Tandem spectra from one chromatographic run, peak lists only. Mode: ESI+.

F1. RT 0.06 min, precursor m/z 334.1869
97.126 (26%); 101.030 (29%); 109.116 (12%); 113.066 (17%); 115.113 (23%); 123.130 (21%); 149.080 (24%); 167.091 (16%)
169.177 (20%); 171.109 (36%); 257.142 (12%); 299.224 (15%); 316.230 (31%); 317.144 (100%)

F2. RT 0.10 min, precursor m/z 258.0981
106.031 (2%); 170.122 (2%); 186.217 (5%); 198.157 (3%); 212.195 (4%); 213.153 (6%); 221.917 (2%); 223.110 (18%)
230.202 (3%); 240.194 (31%); 241.159 (100%)

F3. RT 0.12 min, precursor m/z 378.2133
97.065 (100%); 99.044 (70%); 123.081 (56%); 135.147 (37%); 163.164 (32%); 201.857 (30%); 234.911 (34%); 274.705 (34%)
326.327 (49%); 354.920 (62%); 360.113 (92%); 360.216 (47%)

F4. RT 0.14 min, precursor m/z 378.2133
97.109 (25%); 98.993 (54%); 115.088 (23%); 157.175 (39%); 169.136 (18%); 293.045 (22%); 318.192 (28%); 320.090 (16%)
335.108 (16%); 337.168 (17%); 342.231 (17%); 343.191 (46%); 360.215 (72%); 361.112 (100%)

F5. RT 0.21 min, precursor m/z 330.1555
169.146 (10%); 186.071 (14%); 207.115 (16%); 242.096 (5%); 253.147 (14%); 255.180 (4%); 256.223 (11%); 267.158 (8%)
270.275 (6%); 271.097 (6%); 285.057 (9%); 295.068 (19%); 312.106 (23%); 313.071 (100%)

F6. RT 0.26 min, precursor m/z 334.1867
99.030 (19%); 111.141 (16%); 113.135 (34%); 115.046 (35%); 123.115 (14%); 149.131 (22%); 157.112 (15%); 169.130 (26%)
171.123 (40%); 204.171 (13%); 271.195 (14%); 299.172 (23%); 316.340 (31%); 317.156 (100%)

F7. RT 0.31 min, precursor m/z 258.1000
138.142 (2%); 156.031 (2%); 168.044 (2%); 184.071 (3%); 213.115 (8%); 216.199 (3%); 223.058 (7%); 230.255 (3%)
239.241 (3%); 240.122 (23%); 241.099 (100%)

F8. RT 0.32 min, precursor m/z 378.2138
97.065 (100%); 99.044 (95%); 107.025 (49%); 142.155 (75%); 172.876 (64%); 184.791 (57%); 211.106 (64%); 242.075 (53%)
275.815 (65%); 342.910 (54%); 360.115 (92%); 361.109 (79%)

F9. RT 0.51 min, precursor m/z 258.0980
113.053 (3%); 184.186 (4%); 194.103 (2%); 200.141 (3%); 212.054 (5%); 214.862 (2%); 222.150 (6%); 223.236 (11%)
240.192 (26%); 241.125 (100%); 241.769 (2%)

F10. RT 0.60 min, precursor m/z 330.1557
169.207 (2%); 186.014 (4%); 207.188 (7%); 253.144 (6%); 256.094 (2%); 267.253 (2%); 271.153 (1%); 272.105 (2%)
284.128 (1%); 285.192 (2%); 295.105 (3%); 312.288 (8%); 313.213 (32%); 330.158 (100%)

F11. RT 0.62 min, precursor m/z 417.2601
255.130 (13%); 285.173 (11%); 297.187 (15%); 329.256 (24%); 343.153 (15%); 355.039 (12%); 357.035 (31%); 359.173 (31%)
361.160 (40%); 373.652 (15%); 381.099 (11%); 399.059 (100%); 400.201 (84%); 400.956 (45%)

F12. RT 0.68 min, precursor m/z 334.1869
97.127 (31%); 101.062 (29%); 109.069 (16%); 111.071 (16%); 112.988 (22%); 115.138 (23%); 149.114 (29%); 157.056 (17%)
167.118 (19%); 169.013 (19%); 171.181 (23%); 299.189 (29%); 316.105 (24%); 317.132 (100%)

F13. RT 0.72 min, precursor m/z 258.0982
159.174 (2%); 169.187 (2%); 198.127 (4%); 199.083 (3%); 212.133 (5%); 213.170 (6%); 216.232 (4%); 216.951 (2%)
226.250 (3%); 240.080 (29%); 241.130 (100%)

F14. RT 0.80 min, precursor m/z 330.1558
145.110 (6%); 169.141 (5%); 186.096 (17%); 207.177 (14%); 253.210 (8%); 255.315 (9%); 258.118 (5%); 267.090 (11%)
270.893 (11%); 272.147 (5%); 289.013 (5%); 295.159 (24%); 311.902 (23%); 313.096 (100%)

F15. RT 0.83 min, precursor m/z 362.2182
97.132 (8%); 99.095 (16%); 111.058 (7%); 113.139 (15%); 115.141 (8%); 157.041 (7%); 285.080 (9%); 299.145 (9%)
302.139 (9%); 305.100 (10%); 319.144 (8%); 327.071 (21%); 344.190 (24%); 345.135 (100%)

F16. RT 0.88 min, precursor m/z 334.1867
97.099 (35%); 101.050 (35%); 109.050 (31%); 113.093 (24%); 115.029 (24%); 123.020 (14%); 149.110 (17%); 167.048 (29%)
169.169 (20%); 171.125 (36%); 257.138 (12%); 299.179 (18%); 316.302 (32%); 317.143 (100%)

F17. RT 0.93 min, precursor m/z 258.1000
199.092 (2%); 200.160 (3%); 212.059 (3%); 213.143 (5%); 217.099 (2%); 223.026 (10%); 226.105 (5%); 240.135 (21%)
241.180 (100%)

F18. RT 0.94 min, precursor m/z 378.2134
97.065 (96%); 99.044 (100%); 99.995 (53%); 138.993 (63%); 328.190 (60%); 359.433 (70%); 360.115 (91%); 360.223 (54%)
361.111 (54%)

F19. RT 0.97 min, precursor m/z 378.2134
97.134 (35%); 99.076 (27%); 113.112 (26%); 115.097 (24%); 123.096 (26%); 141.159 (16%); 157.144 (26%); 292.941 (20%)
319.116 (21%); 320.002 (17%); 337.230 (17%); 343.239 (37%); 360.157 (100%); 361.131 (94%)

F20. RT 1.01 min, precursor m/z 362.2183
97.098 (11%); 99.059 (12%); 101.078 (9%); 111.113 (8%); 113.075 (14%); 155.054 (6%); 157.111 (7%); 215.150 (6%)
299.078 (7%); 302.156 (11%); 326.251 (7%); 327.168 (17%); 344.347 (34%); 345.128 (100%)

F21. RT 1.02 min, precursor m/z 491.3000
113.149 (61%); 121.970 (69%); 123.081 (77%); 151.963 (66%); 174.956 (53%); 224.785 (55%); 325.329 (72%); 332.726 (59%)
355.385 (62%); 357.150 (74%); 364.389 (60%); 371.170 (82%); 415.095 (64%); 435.127 (100%)

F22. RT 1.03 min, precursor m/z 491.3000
371.130 (15%); 377.272 (11%); 387.162 (11%); 393.231 (12%); 403.175 (34%); 407.050 (12%); 431.146 (33%); 433.167 (36%)
434.958 (14%); 446.980 (33%); 455.044 (14%); 456.200 (19%); 473.186 (100%); 474.195 (41%)

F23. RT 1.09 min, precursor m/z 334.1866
97.059 (28%); 99.065 (17%); 101.035 (36%); 111.058 (14%); 113.060 (29%); 115.058 (28%); 123.166 (18%); 149.092 (20%)
157.108 (15%); 169.046 (33%); 171.044 (27%); 299.178 (19%); 316.257 (30%); 317.164 (100%)

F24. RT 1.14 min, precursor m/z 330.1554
169.194 (6%); 186.038 (17%); 197.090 (5%); 207.142 (10%); 253.098 (7%); 258.169 (8%); 269.172 (5%); 272.256 (8%)
284.254 (8%); 286.164 (7%); 294.335 (5%); 295.197 (22%); 312.105 (41%); 313.197 (100%)

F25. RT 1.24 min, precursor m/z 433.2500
141.186 (16%); 303.221 (18%); 319.116 (15%); 321.026 (34%); 322.858 (30%); 345.187 (16%); 359.197 (18%); 371.094 (17%)
375.009 (16%); 387.265 (19%); 398.249 (15%); 415.163 (92%); 416.219 (100%); 424.451 (17%)

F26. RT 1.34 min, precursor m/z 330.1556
169.022 (7%); 186.150 (12%); 207.030 (16%); 253.190 (16%); 255.097 (5%); 267.077 (6%); 270.252 (10%); 272.168 (6%)
284.094 (8%); 285.212 (10%); 294.187 (5%); 295.200 (11%); 312.114 (35%); 313.108 (100%)

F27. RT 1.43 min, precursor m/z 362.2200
97.130 (11%); 99.110 (13%); 113.117 (10%); 141.114 (7%); 157.088 (8%); 183.110 (7%); 275.313 (6%); 277.017 (6%)
285.144 (8%); 302.159 (10%); 303.101 (10%); 327.181 (12%); 344.263 (21%); 345.130 (100%)

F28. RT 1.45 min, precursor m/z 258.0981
168.194 (2%); 198.171 (3%); 205.139 (3%); 212.196 (2%); 214.233 (2%); 216.902 (2%); 223.010 (9%); 226.119 (2%)
240.212 (18%); 241.129 (100%)

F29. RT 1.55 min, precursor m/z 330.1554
123.027 (4%); 169.054 (8%); 186.119 (10%); 207.143 (13%); 253.182 (12%); 255.011 (5%); 267.131 (7%); 271.115 (4%)
284.073 (5%); 285.152 (12%); 286.845 (6%); 295.109 (14%); 312.205 (23%); 313.176 (100%)

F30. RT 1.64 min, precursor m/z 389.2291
268.941 (10%); 285.333 (6%); 291.099 (5%); 325.090 (5%); 327.054 (6%); 329.094 (14%); 333.158 (7%); 343.281 (5%)
345.066 (8%); 353.403 (11%); 354.317 (6%); 361.325 (6%); 371.218 (100%); 372.291 (52%)

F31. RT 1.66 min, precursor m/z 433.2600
127.062 (12%); 211.064 (11%); 275.144 (12%); 293.183 (13%); 320.892 (32%); 322.949 (23%); 329.258 (13%); 345.125 (18%)
373.221 (33%); 375.252 (15%); 389.062 (20%); 398.187 (15%); 415.237 (100%); 416.175 (93%)

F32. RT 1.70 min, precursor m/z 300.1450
212.029 (1%); 239.237 (1%); 240.189 (1%); 240.987 (1%); 242.160 (1%); 243.264 (1%); 244.216 (1%); 249.001 (1%)
254.274 (1%); 264.231 (1%); 265.165 (2%); 282.331 (10%); 283.216 (30%); 300.147 (100%)

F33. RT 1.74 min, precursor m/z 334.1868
97.056 (34%); 99.100 (18%); 101.106 (35%); 109.095 (20%); 113.092 (20%); 115.114 (27%); 157.108 (24%); 167.127 (20%)
169.026 (28%); 171.104 (39%); 257.077 (18%); 299.165 (28%); 316.138 (36%); 317.113 (100%)

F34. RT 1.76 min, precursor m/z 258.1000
180.188 (6%); 198.108 (6%); 200.213 (2%); 212.153 (7%); 213.172 (10%); 222.117 (2%); 223.109 (9%); 226.154 (3%)
240.125 (24%); 241.190 (100%)

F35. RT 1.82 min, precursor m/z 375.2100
287.135 (10%); 290.007 (9%); 291.318 (10%); 298.167 (15%); 315.132 (34%); 316.010 (16%); 317.144 (23%); 319.192 (21%)
330.667 (13%); 339.275 (20%); 340.281 (13%); 347.202 (9%); 357.284 (100%); 358.205 (63%)

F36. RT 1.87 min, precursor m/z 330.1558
169.160 (6%); 186.035 (13%); 207.103 (10%); 253.184 (6%); 256.089 (6%); 267.126 (5%); 269.163 (5%); 270.225 (6%)
271.032 (6%); 272.245 (5%); 285.118 (6%); 295.073 (12%); 312.046 (31%); 313.069 (100%)

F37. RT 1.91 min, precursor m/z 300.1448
139.091 (4%); 210.182 (4%); 211.175 (5%); 236.192 (4%); 237.190 (4%); 240.134 (4%); 241.168 (9%); 242.157 (3%)
254.261 (9%); 255.080 (4%); 264.221 (3%); 265.181 (6%); 282.122 (45%); 283.173 (100%)

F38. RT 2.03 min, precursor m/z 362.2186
97.124 (5%); 99.081 (10%); 101.136 (8%); 111.047 (6%); 113.103 (8%); 141.136 (4%); 215.107 (6%); 302.212 (5%)
303.028 (7%); 305.056 (5%); 326.076 (5%); 327.167 (12%); 344.172 (15%); 345.091 (100%)

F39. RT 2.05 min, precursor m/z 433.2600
141.183 (13%); 275.186 (28%); 289.170 (15%); 321.003 (31%); 322.987 (23%); 373.177 (38%); 375.088 (36%); 388.360 (14%)
389.081 (21%); 391.234 (16%); 397.296 (22%); 398.217 (15%); 415.190 (100%); 416.293 (79%)

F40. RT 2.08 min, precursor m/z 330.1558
169.122 (8%); 186.139 (19%); 207.143 (8%); 244.936 (4%); 252.292 (5%); 253.269 (11%); 255.320 (4%); 267.197 (10%)
270.088 (10%); 272.235 (4%); 294.173 (4%); 295.133 (13%); 312.229 (32%); 313.164 (100%)

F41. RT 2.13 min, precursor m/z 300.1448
194.235 (6%); 218.123 (5%); 237.245 (7%); 241.091 (5%); 242.103 (4%); 254.148 (9%); 255.242 (6%); 258.028 (7%)
259.053 (4%); 264.181 (4%); 265.216 (4%); 281.133 (6%); 282.186 (27%); 283.169 (100%)

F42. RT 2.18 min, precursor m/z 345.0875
225.154 (17%); 227.267 (7%); 257.289 (7%); 265.077 (6%); 271.115 (10%); 285.227 (14%); 289.350 (6%); 299.278 (19%)
309.182 (11%); 313.233 (7%); 317.303 (7%); 327.206 (100%); 328.191 (40%); 336.320 (10%)

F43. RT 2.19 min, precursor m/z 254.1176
137.046 (18%); 140.048 (12%); 146.895 (12%); 166.087 (20%); 194.081 (20%); 194.091 (15%); 194.116 (21%); 195.186 (100%)
208.075 (16%); 212.956 (22%); 230.963 (19%); 236.092 (45%); 236.127 (19%); 236.179 (13%)

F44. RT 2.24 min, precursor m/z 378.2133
99.116 (10%); 113.098 (10%); 157.184 (8%); 315.134 (8%); 318.136 (15%); 332.315 (10%); 342.278 (9%); 343.119 (30%)
358.373 (9%); 359.299 (27%); 360.293 (100%); 361.117 (97%); 369.100 (22%); 369.817 (41%)

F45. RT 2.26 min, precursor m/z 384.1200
252.073 (100%); 384.116 (33%)

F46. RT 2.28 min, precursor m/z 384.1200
184.084 (4%); 199.125 (5%); 204.124 (5%); 221.125 (6%); 243.242 (6%); 252.055 (100%); 348.258 (4%); 349.166 (4%)
352.347 (4%); 365.401 (5%); 366.170 (31%); 367.217 (19%); 375.034 (3%); 375.921 (4%)

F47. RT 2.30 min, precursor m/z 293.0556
197.042 (39%); 215.052 (99%); 242.993 (12%); 261.011 (100%); 275.042 (62%)

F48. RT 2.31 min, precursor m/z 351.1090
163.192 (13%); 210.154 (59%); 211.187 (45%); 218.151 (30%); 219.123 (15%); 291.249 (15%); 293.104 (72%); 305.213 (28%)
308.253 (45%); 315.349 (12%); 319.233 (35%); 331.349 (13%); 332.335 (39%); 333.175 (100%)

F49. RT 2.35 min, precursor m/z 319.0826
201.221 (9%); 243.238 (21%); 244.277 (19%); 273.228 (19%); 275.133 (9%); 276.164 (9%); 284.098 (9%); 286.197 (13%)
287.105 (17%); 299.125 (9%); 300.124 (19%); 301.163 (100%); 302.073 (59%); 310.878 (23%)

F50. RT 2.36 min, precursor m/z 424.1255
102.128 (3%); 107.134 (2%); 114.066 (14%); 132.077 (100%); 164.124 (4%); 184.074 (3%)

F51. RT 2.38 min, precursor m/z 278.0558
200.059 (6%); 220.231 (6%); 245.072 (2%); 246.027 (14%); 260.241 (13%); 261.022 (100%)

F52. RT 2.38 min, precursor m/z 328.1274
112.047 (10%); 114.067 (18%); 132.076 (15%); 133.086 (100%); 134.090 (39%); 170.072 (9%); 177.112 (14%); 181.975 (11%)
204.984 (10%); 210.089 (12%); 225.900 (9%); 274.182 (9%); 283.174 (21%); 304.993 (10%)

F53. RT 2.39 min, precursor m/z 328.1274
89.078 (16%); 114.097 (16%); 133.102 (28%); 134.034 (24%); 177.115 (13%); 178.103 (16%); 222.108 (15%); 239.191 (5%)
240.103 (9%); 283.171 (18%); 284.306 (8%); 293.192 (11%); 310.217 (27%); 311.152 (100%)

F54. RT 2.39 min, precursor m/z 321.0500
165.109 (5%); 195.022 (100%); 243.049 (3%); 260.966 (5%); 278.950 (23%); 289.014 (5%); 303.104 (7%); 321.053 (29%)

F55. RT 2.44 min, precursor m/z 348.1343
88.125 (100%); 260.991 (3%); 271.092 (2%); 312.663 (2%); 315.086 (2%); 316.227 (5%); 330.345 (6%); 331.148 (6%)
340.132 (13%)

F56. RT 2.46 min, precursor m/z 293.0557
97.005 (100%); 101.060 (22%); 117.010 (12%); 119.070 (32%); 128.954 (27%); 147.021 (10%); 149.036 (22%); 158.030 (23%)
165.031 (9%); 167.047 (23%); 183.043 (6%); 197.058 (92%); 215.068 (83%); 243.019 (28%)

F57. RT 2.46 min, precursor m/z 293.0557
128.965 (4%); 197.038 (38%); 215.054 (100%); 242.978 (14%); 261.008 (97%); 275.028 (59%)

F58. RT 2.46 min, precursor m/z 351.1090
104.992 (100%); 186.996 (92%); 268.999 (5%)

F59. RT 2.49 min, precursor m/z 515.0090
104.992 (34%); 186.996 (100%); 268.999 (49%)

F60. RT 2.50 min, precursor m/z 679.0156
104.992 (11%); 186.996 (48%); 268.999 (100%)

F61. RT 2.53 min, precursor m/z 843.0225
514.918 (18%); 597.037 (4%); 677.491 (3%); 678.930 (100%); 760.937 (38%)

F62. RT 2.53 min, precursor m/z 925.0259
515.084 (2%); 597.034 (10%); 679.086 (7%); 760.193 (11%); 761.039 (100%); 842.252 (11%); 843.091 (79%)

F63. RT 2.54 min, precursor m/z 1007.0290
678.966 (7%); 760.983 (4%); 842.134 (12%); 843.032 (100%); 924.396 (4%); 925.059 (20%)

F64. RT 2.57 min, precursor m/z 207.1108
121.097 (22%); 133.053 (33%); 135.072 (11%); 143.088 (29%); 147.085 (24%); 149.108 (29%); 150.962 (9%); 164.176 (15%)
166.094 (6%); 171.140 (7%); 175.129 (65%); 179.130 (13%); 189.159 (100%); 190.121 (56%)

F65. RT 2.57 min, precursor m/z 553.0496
104.992 (56%); 186.996 (73%); 225.036 (100%); 268.999 (6%); 307.040 (99%); 521.270 (3%)

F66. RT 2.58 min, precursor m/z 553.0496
186.964 (10%); 268.964 (100%); 307.017 (7%); 389.018 (85%); 470.993 (65%); 521.361 (4%)

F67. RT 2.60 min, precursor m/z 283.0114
89.111 (62%); 133.043 (100%); 139.136 (9%); 177.027 (87%); 179.158 (18%); 195.157 (14%); 205.227 (9%); 207.117 (8%)
209.099 (20%); 221.149 (7%); 223.223 (23%); 225.239 (17%); 239.268 (10%); 265.190 (36%)

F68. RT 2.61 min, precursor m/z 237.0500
103.073 (2%); 118.959 (13%); 122.984 (3%); 137.145 (3%); 162.149 (5%); 163.179 (5%); 165.099 (3%); 173.018 (8%)
179.119 (4%); 194.125 (2%); 205.062 (100%); 209.214 (3%); 218.240 (3%); 219.173 (22%)

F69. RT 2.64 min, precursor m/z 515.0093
104.992 (34%); 186.996 (100%); 268.999 (49%)

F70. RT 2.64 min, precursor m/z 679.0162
104.992 (11%); 186.996 (47%); 268.999 (100%)

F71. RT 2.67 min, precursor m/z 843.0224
514.964 (19%); 596.958 (5%); 678.413 (15%); 679.039 (100%); 760.385 (4%); 761.007 (37%)

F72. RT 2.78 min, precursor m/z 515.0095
104.992 (32%); 186.996 (100%); 268.999 (47%)

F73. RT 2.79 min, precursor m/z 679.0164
104.992 (11%); 186.996 (47%); 268.999 (100%)

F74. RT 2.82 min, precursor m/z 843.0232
514.991 (15%); 596.985 (4%); 678.950 (100%); 760.361 (4%); 761.002 (37%)

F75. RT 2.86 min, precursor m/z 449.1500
260.993 (6%); 337.025 (36%); 393.088 (100%); 449.147 (15%)

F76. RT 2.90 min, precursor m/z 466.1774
128.954 (50%); 136.862 (2%); 193.770 (3%); 201.118 (2%); 337.024 (22%); 340.884 (11%); 380.875 (8%); 393.087 (100%)
406.232 (3%); 449.146 (5%); 466.172 (4%)

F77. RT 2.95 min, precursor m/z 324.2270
177.108 (5%); 210.221 (7%); 212.169 (25%); 221.129 (4%); 249.174 (100%); 250.022 (3%); 254.225 (34%); 256.107 (4%)
264.247 (7%); 266.163 (4%); 292.096 (4%); 306.121 (17%); 307.107 (24%); 324.227 (74%)

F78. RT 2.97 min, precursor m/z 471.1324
209.063 (12%); 283.156 (17%); 325.217 (16%); 339.162 (17%); 341.178 (28%); 383.119 (16%); 389.026 (21%); 411.190 (32%)
413.184 (32%); 426.760 (15%); 435.104 (14%); 439.277 (20%); 453.272 (100%); 454.203 (52%)

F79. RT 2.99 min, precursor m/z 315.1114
109.102 (16%); 128.954 (18%); 146.092 (21%); 187.113 (100%); 217.121 (23%); 219.040 (31%); 227.144 (15%); 233.113 (19%)
240.151 (14%); 245.154 (20%); 255.157 (31%); 269.191 (27%); 283.012 (62%); 297.185 (48%)

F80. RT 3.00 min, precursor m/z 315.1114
181.126 (7%); 187.164 (27%); 217.067 (13%); 233.211 (8%); 255.197 (30%); 256.288 (7%); 269.156 (29%); 272.212 (9%)
273.172 (13%); 279.139 (9%); 283.079 (19%); 287.318 (10%); 297.088 (100%); 298.022 (11%)

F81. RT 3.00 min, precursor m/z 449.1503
260.993 (8%); 337.025 (58%); 393.088 (100%); 449.150 (11%)

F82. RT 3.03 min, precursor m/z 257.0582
131.107 (6%); 159.060 (100%); 193.120 (12%); 211.177 (2%); 229.193 (2%); 239.163 (10%)

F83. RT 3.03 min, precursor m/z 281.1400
163.095 (4%); 164.101 (3%); 173.079 (2%); 174.086 (2%); 188.091 (7%); 189.097 (8%); 205.106 (20%); 206.112 (20%)
220.117 (45%); 221.123 (100%); 248.112 (6%); 249.118 (11%); 281.136 (18%)

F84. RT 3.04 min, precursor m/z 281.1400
123.140 (2%); 192.931 (2%); 204.177 (3%); 205.110 (18%); 206.111 (17%); 220.155 (9%); 221.158 (22%); 223.173 (3%)
235.195 (3%); 245.162 (4%); 248.068 (50%); 249.082 (100%); 263.140 (25%); 264.203 (2%)

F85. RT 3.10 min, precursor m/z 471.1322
311.230 (11%); 325.234 (11%); 339.104 (20%); 341.157 (14%); 381.252 (14%); 383.262 (23%); 397.212 (12%); 411.248 (23%)
413.276 (16%); 427.203 (12%); 439.312 (22%); 452.400 (11%); 453.266 (100%); 454.378 (29%)

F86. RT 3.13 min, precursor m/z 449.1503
260.993 (8%); 337.025 (54%); 393.087 (100%); 449.146 (11%)

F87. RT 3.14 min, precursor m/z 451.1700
117.010 (3%); 165.032 (16%); 175.016 (5%); 231.079 (8%); 275.069 (4%); 313.121 (6%); 321.030 (6%); 331.131 (100%)
339.040 (14%); 369.184 (8%); 377.093 (41%); 387.194 (53%); 395.103 (91%); 433.155 (50%)

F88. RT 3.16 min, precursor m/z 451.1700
331.100 (3%); 387.139 (48%); 395.026 (100%); 433.112 (45%)

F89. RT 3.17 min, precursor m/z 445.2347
123.041 (53%); 128.953 (89%); 181.084 (68%); 183.063 (32%); 189.032 (91%); 191.042 (28%); 200.989 (52%); 245.092 (42%)
253.142 (37%); 255.122 (38%); 300.146 (47%); 313.164 (100%); 341.020 (35%); 359.030 (36%)

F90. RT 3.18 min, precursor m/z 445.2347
313.178 (19%); 360.942 (11%); 363.017 (15%); 385.039 (37%); 387.175 (30%); 389.093 (16%); 401.113 (17%); 409.156 (9%)
410.268 (14%); 413.040 (21%); 427.126 (79%); 428.289 (100%); 429.139 (53%); 436.962 (15%)

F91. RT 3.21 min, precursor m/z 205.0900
95.075 (19%); 109.140 (10%); 113.098 (3%); 133.081 (22%); 135.134 (10%); 145.123 (14%); 147.063 (27%); 149.105 (83%)
159.200 (17%); 161.193 (27%); 163.142 (42%); 177.218 (33%); 187.095 (100%); 188.085 (25%)

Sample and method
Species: Homo sapiens
Instrument: LTQ Velos ETD
This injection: method: LC-MS/MS lipidomics, positive mode; material: cerebrospinal fluid; clinical group: reference population, no known metabolic disease
Data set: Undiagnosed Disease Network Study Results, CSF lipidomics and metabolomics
